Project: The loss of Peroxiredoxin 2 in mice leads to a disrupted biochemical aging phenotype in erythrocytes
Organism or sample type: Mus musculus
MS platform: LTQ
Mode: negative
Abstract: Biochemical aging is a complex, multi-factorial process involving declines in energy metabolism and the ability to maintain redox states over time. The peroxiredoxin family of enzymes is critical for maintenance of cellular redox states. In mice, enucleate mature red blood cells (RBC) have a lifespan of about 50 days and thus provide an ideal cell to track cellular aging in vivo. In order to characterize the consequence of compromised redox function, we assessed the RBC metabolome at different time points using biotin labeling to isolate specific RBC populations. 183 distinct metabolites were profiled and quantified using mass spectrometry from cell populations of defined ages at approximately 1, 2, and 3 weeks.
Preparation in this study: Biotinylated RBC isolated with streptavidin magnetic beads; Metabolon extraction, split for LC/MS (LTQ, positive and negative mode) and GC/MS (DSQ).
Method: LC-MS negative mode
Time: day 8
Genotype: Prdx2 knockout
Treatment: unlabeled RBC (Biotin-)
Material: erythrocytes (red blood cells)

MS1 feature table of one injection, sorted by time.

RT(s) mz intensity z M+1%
114 359.1 1.6e3 - -
115 316.7 1.8e3 - -
115 562.2 1.7e3 - -
115 578.1 1.5e3 - -
115 274.2 1.3e3 - -
115 144.3 3.7e3 - -
115 443.1 3.0e3 1 34
116 295.1 8.9e3 1 13
116 164.1 8.9e3 - -
116 223.1 5.0e3 - -
116 758.2 2.0e3 1 32
116 377.3 1.6e3 1 30
116 224.1 1.5e3 - -
116 441.3 1.8e3 1 40
117 216.9 1.7e3 - -
117 221.0 2.3e3 - -
117 266.1 1.6e3 - -
118 178.1 1.4e4 - -
118 330.3 1.7e3 - -
119 244.8 3.5e3 1 29
119 350.5 1.3e3 - -
119 363.2 2.3e3 - -
120 228.9 5.9e3 - -
120 205.1 5.7e3 1 25
121 132.3 4.1e3 - -
121 156.2 1.8e3 - -
121 258.5 1.4e3 - -
121 372.6 1.4e3 - -
122 311.2 1.7e3 - -
123 120.2 2.3e3 - -
123 278.2 1.7e3 - -
123 246.9 1.6e3 - -
123 443.0 7.4e3 1 27
123 427.1 2.5e3 1 21
123 250.3 1.5e3 - -
124 402.0 1.5e3 - -
124 254.5 5.9e3 - -
124 204.5 1.5e3 - -
125 328.7 2.5e3 - -
125 259.0 1.4e3 - -
125 758.1 2.7e3 - -
125 329.6 1.5e3 - -
126 331.0 1.7e3 - -
126 312.5 1.5e3 - -
126 178.3 3.6e3 - -
126 222.0 1.8e3 - -
126 286.7 1.7e3 - -
127 223.1 2.0e3 - -
127 485.2 1.7e3 1 34
127 316.7 2.8e3 - -
128 670.3 2.2e3 - -
128 307.9 1.9e3 - -
128 292.0 6.8e3 1 20
128 440.3 4.9e3 1 24
128 647.8 3.2e3 1 48
128 939.3 2.1e3 1 43
128 663.8 2.0e3 1 53
128 234.9 1.7e3 - -
128 330.6 1.5e3 - -
128 937.1 1.4e3 - -
129 439.3 9.4e3 - -
129 291.8 5.3e3 - -
129 230.1 3.2e3 - -
129 270.2 2.5e3 - -
129 477.9 2.4e3 - -
129 833.8 2.3e3 - -
129 293.0 2.3e3 - -
129 287.3 2.1e3 - -
129 246.2 2.0e3 - -
129 272.1 1.7e3 - -
129 276.1 1.7e3 - -
129 626.6 1.3e4 1 38
129 269.2 7.1e3 - -
129 415.3 6.4e3 - -
129 623.8 4.3e3 - -
129 206.2 4.2e3 - -
129 834.8 3.8e3 - -
129 462.0 2.3e3 - -
129 244.2 2.2e3 - -
129 478.3 1.9e3 1 43
129 462.8 1.5e3 - -
129 455.2 1.3e3 - -
130 339.2 7.4e3 - -
130 120.3 3.3e3 - -
130 646.4 2.6e3 - -
130 438.2 2.1e3 - -
130 203.1 4.4e3 - -
130 291.0 1.7e3 - -
130 330.2 1.5e3 - -
130 204.2 1.4e3 - -
130 268.1 1.4e3 - -
131 313.4 1.4e3 - -
132 314.0 1.5e3 - -
132 236.7 1.4e3 - -
132 381.1 1.7e3 1 37
133 156.3 2.2e3 - -
134 192.1 5.6e3 - -
134 194.9 5.5e3 - -
134 784.2 6.7e3 1 35
134 330.7 1.7e3 - -
135 191.1 3.0e3 - -
135 372.6 1.4e3 - -
135 286.5 1.6e3 - -
135 453.2 1.3e3 - -
135 326.8 1.4e3 - -
135 302.8 1.3e3 - -
136 132.2 3.8e3 - -
136 329.1 2.4e3 - -
136 258.7 1.7e3 - -
137 316.7 2.2e3 - -
137 328.2 1.6e3 - -
138 417.2 2.4e3 - -
139 144.3 3.0e3 - -
139 391.1 2.7e3 1 36
139 316.5 2.2e3 - -
139 271.2 1.7e3 - -
140 328.9 2.0e3 - -
141 250.7 2.7e3 - -
141 383.2 9.3e3 1 17
141 363.2 1.4e3 - -
141 384.2 1.4e3 - -
142 372.7 1.9e3 - -
142 267.0 1.9e3 - -
142 312.5 1.5e3 - -
143 250.2 1.4e3 - -
143 274.8 1.8e3 - -
144 251.0 2.4e3 - -
144 300.9 2.6e3 - -
145 476.1 1.6e3 - -
145 274.1 1.6e3 - -
146 267.2 1.9e3 - -
146 128.2 1.7e3 - -
146 206.1 3.1e3 - -
146 210.1 2.1e3 - -
146 325.1 1.4e3 - -
146 238.1 3.7e3 - -
146 252.5 1.4e3 - -
147 273.1 1.6e3 - -
147 312.6 1.4e3 - -
148 417.3 2.4e3 - -
148 326.9 1.5e3 - -
148 250.7 3.9e3 - -
148 372.4 1.7e3 - -
149 126.2 9.6e3 - -
149 272.1 5.6e3 - -
149 328.8 2.2e3 - -
149 315.3 1.7e3 - -
149 298.4 1.5e3 - -
149 254.3 8.8e3 - -
149 125.2 4.2e3 - -
150 216.1 1.8e3 - -
150 365.2 1.6e3 - -
151 427.3 9.1e3 1 19
151 144.3 3.0e3 - -
151 237.1 3.0e3 - -
152 328.2 1.9e3 - -
152 266.6 1.9e3 - -
152 148.1 6.8e3 - -
152 258.6 1.4e3 - -
153 204.2 1.5e3 - -
153 226.5 2.0e3 - -
153 280.3 1.4e3 - -
154 363.2 1.8e3 - -
155 357.0 7.7e3 1 19
155 372.6 2.6e3 - -
156 401.1 2.8e3 - -
156 266.9 2.7e3 - -
156 373.3 1.4e3 - -
156 264.3 1.8e3 - -
157 389.1 3.6e3 1 34
157 438.9 1.4e3 - -
157 389.3 1.8e3 - -
158 228.3 4.3e3 - -
158 417.2 1.9e3 - -
158 194.1 5.5e3 - -
159 160.3 2.2e3 - -
159 156.3 1.9e3 - -
159 267.3 1.6e3 - -
160 316.6 2.1e3 - -
160 300.5 2.0e3 - -
160 286.6 4.2e3 - -
160 225.1 2.9e3 - -
160 271.2 2.0e3 - -
160 372.8 2.0e3 - -
161 471.2 7.1e3 1 29
161 144.3 4.1e3 - -
161 244.9 3.8e3 - -
161 286.8 2.8e3 - -
161 239.1 2.2e3 - -
161 204.1 1.4e3 - -
161 282.4 2.3e3 - -
161 285.3 1.9e3 - -
161 418.3 1.8e3 - -
161 206.2 1.5e3 - -
162 237.1 2.8e3 - -
162 333.7 1.5e3 - -
162 187.1 7.8e3 - -
162 363.0 1.4e3 - -
162 244.1 1.4e3 - -
162 248.7 1.8e3 - -
